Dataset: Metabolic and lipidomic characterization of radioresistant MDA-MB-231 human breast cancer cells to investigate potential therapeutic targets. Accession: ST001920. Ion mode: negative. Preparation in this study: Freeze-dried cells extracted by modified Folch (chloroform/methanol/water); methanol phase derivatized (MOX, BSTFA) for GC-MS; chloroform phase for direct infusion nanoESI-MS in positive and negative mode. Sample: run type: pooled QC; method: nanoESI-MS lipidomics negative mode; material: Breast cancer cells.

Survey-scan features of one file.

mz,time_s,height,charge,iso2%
786.0,33,1.3e4,-,-
585.2,33,1.1e4,-,-
887.6,33,5.8e3,1,-
609.2,33,5.5e3,-,-
885.5,33,9.6e3,-,-
610.9,33,5.8e3,-,-
787.6,33,7.1e3,-,-
594.1,34,1.1e4,1,-
885.6,34,8.2e3,-,-
608.6,34,5.2e3,-,-
535.0,34,9.6e3,-,-
536.3,34,6.1e3,-,-
568.0,34,5.4e3,1,-
807.2,34,5.3e3,-,-
563.2,34,1.6e4,-,-
562.7,34,1.2e4,-,-
558.8,34,6.6e3,-,-
586.8,34,7.7e3,-,-
608.3,34,6.3e3,-,-
607.1,34,5.4e3,-,-
509.0,34,4.9e3,-,-
566.1,35,7.0e3,-,-
612.3,35,4.8e3,-,-
563.1,35,1.6e4,-,-
538.1,35,5.4e3,-,-
611.2,35,5.8e3,-,-
610.2,35,5.7e3,-,-
563.9,35,1.1e4,-,-
535.2,35,8.9e3,-,-
561.1,35,7.4e3,-,-
562.3,35,9.6e3,-,-
785.5,35,9.1e3,-,-
787.4,35,7.5e3,-,-
789.6,35,5.2e3,-,-
558.8,35,6.0e3,-,-
539.1,35,5.6e3,-,-
560.6,36,5.5e3,-,-
789.4,36,5.5e3,-,-
748.5,36,5.4e3,-,-
885.6,36,8.7e3,1,-
561.8,36,7.0e3,-,-
747.5,36,5.9e3,-,-
818.4,36,5.2e3,-,-
790.4,36,4.8e3,-,-
586.2,36,7.6e3,-,-
787.9,36,6.9e3,-,-
807.7,36,5.6e3,-,-
584.5,36,9.8e3,-,-
787.1,36,7.9e3,-,-
564.1,36,1.1e4,-,-
583.7,36,7.3e3,-,-
568.2,36,5.3e3,-,-
586.8,36,8.0e3,-,-
536.6,36,7.6e3,-,-
582.9,36,5.4e3,-,-
538.1,36,5.1e3,-,-
558.5,36,4.8e3,-,-
788.7,37,8.1e3,-,-
561.3,37,7.0e3,-,-
594.2,37,1.0e4,-,-
885.6,37,8.5e3,-,-
863.6,37,6.0e3,-,-
596.2,37,6.0e3,-,-
761.2,37,5.5e3,-,-
578.0,37,5.4e3,-,-
718.6,37,5.0e3,-,-
566.4,37,6.9e3,-,-
586.3,37,6.7e3,-,-
608.3,37,5.8e3,-,-
568.2,37,5.7e3,-,-
509.1,37,5.2e3,1,-
558.7,37,5.0e3,-,-
584.5,38,1.1e4,-,-
789.3,38,6.2e3,-,-
818.4,38,5.6e3,-,-
537.0,38,1.2e4,-,-
610.3,38,6.8e3,-,-
536.4,38,6.9e3,-,-
565.1,38,1.2e4,-,-
586.9,38,9.2e3,-,-
582.7,38,6.1e3,-,-
788.4,38,1.2e4,-,-
760.0,38,7.1e3,-,-
612.1,38,5.5e3,-,-
584.0,38,7.6e3,-,-
785.1,38,5.6e3,-,-
539.3,38,4.9e3,-,-
585.2,39,1.2e4,-,-
584.3,39,1.1e4,-,-
610.6,39,5.3e3,-,-
616.0,39,5.3e3,-,-
887.6,39,7.9e3,-,-
562.1,39,7.8e3,-,-
607.0,39,5.7e3,-,-
835.6,39,4.8e3,-,-
535.1,39,8.8e3,-,-
608.4,39,5.9e3,-,-
747.7,39,5.4e3,-,-
807.7,39,7.1e3,-,-
609.9,39,5.4e3,-,-
539.0,39,5.4e3,1,23
567.9,39,5.0e3,1,-
564.0,39,1.2e4,-,-
565.2,39,9.6e3,-,-
561.5,39,6.6e3,-,-
787.7,39,6.5e3,-,-
536.0,39,6.1e3,-,-
566.1,40,7.5e3,-,-
608.6,40,6.3e3,-,-
538.2,40,4.9e3,-,-
578.1,40,7.4e3,-,-
886.6,40,5.9e3,-,-
760.3,40,8.3e3,-,-
596.2,40,6.5e3,-,-
747.6,40,6.3e3,-,-
594.1,40,1.1e4,-,-
885.6,40,8.6e3,-,-
537.1,40,1.2e4,-,-
835.5,40,5.0e3,-,-
563.0,40,1.6e4,-,-
509.0,40,5.3e3,-,-
562.2,41,1.4e4,-,-
760.1,41,7.9e3,1,-
787.4,41,7.7e3,-,-
559.0,41,7.1e3,-,-
556.9,41,5.1e3,-,-
538.4,41,4.8e3,-,-
748.6,41,5.2e3,-,-
818.4,41,4.9e3,-,-
584.4,41,9.6e3,-,-
610.2,41,6.3e3,-,-
807.2,41,5.0e3,-,-
564.6,41,1.1e4,1,-
788.4,41,1.2e4,-,-
561.2,41,6.9e3,-,-
610.9,41,6.2e3,-,-
559.8,41,5.0e3,-,-
559.1,42,6.5e3,-,-
616.0,42,5.8e3,-,-
562.5,42,1.2e4,-,-
887.7,42,5.2e3,-,-
835.7,42,5.1e3,1,-
761.5,42,4.9e3,-,-
759.7,42,6.6e3,-,-
578.3,42,5.4e3,-,-
608.6,43,7.3e3,-,-
808.0,43,6.1e3,-,-
790.4,43,5.0e3,-,-
538.0,43,4.9e3,-,-
509.1,43,4.9e3,-,-
536.3,43,5.9e3,-,-
538.1,43,5.2e3,-,-
564.8,43,9.3e3,-,-
577.9,43,5.6e3,-,-
594.3,43,9.4e3,-,-
584.2,43,9.2e3,-,-
612.1,43,5.9e3,-,-
789.3,43,5.7e3,-,-
615.7,44,5.4e3,-,-
789.5,44,6.1e3,-,-
534.4,44,5.4e3,-,-
536.1,44,7.8e3,-,-
610.6,44,5.3e3,-,-
886.6,44,5.3e3,-,-
536.4,44,6.2e3,-,-
595.2,44,5.7e3,-,-
596.2,44,5.6e3,-,-
567.9,44,5.4e3,-,-
539.2,44,5.0e3,-,-
535.5,44,7.3e3,-,-
616.1,44,7.2e3,-,-
568.1,44,5.3e3,-,-
760.2,44,8.2e3,-,-
611.1,44,5.5e3,-,-
568.5,45,5.2e3,-,-
537.0,45,1.2e4,-,-
788.3,45,1.1e4,-,-
564.5,45,1.1e4,-,-
535.1,45,9.9e3,-,-
559.1,45,5.7e3,-,-
785.5,45,7.0e3,-,-
560.7,45,6.3e3,-,-
747.7,45,5.9e3,-,-
564.1,45,1.1e4,-,-
885.6,45,9.6e3,-,-
596.2,45,5.6e3,-,-
592.2,45,4.9e3,-,-
790.4,45,4.8e3,1,-
564.8,45,9.2e3,-,-
566.1,45,7.7e3,-,-
562.1,45,9.5e3,-,-
608.2,45,6.2e3,-,-
887.7,45,5.5e3,-,-
863.5,45,4.9e3,-,-
584.9,46,1.4e4,-,-
786.7,46,1.1e4,-,-
787.4,46,8.1e3,-,-
759.6,46,5.6e3,-,-
595.1,46,5.9e3,-,-
718.6,46,5.1e3,-,-
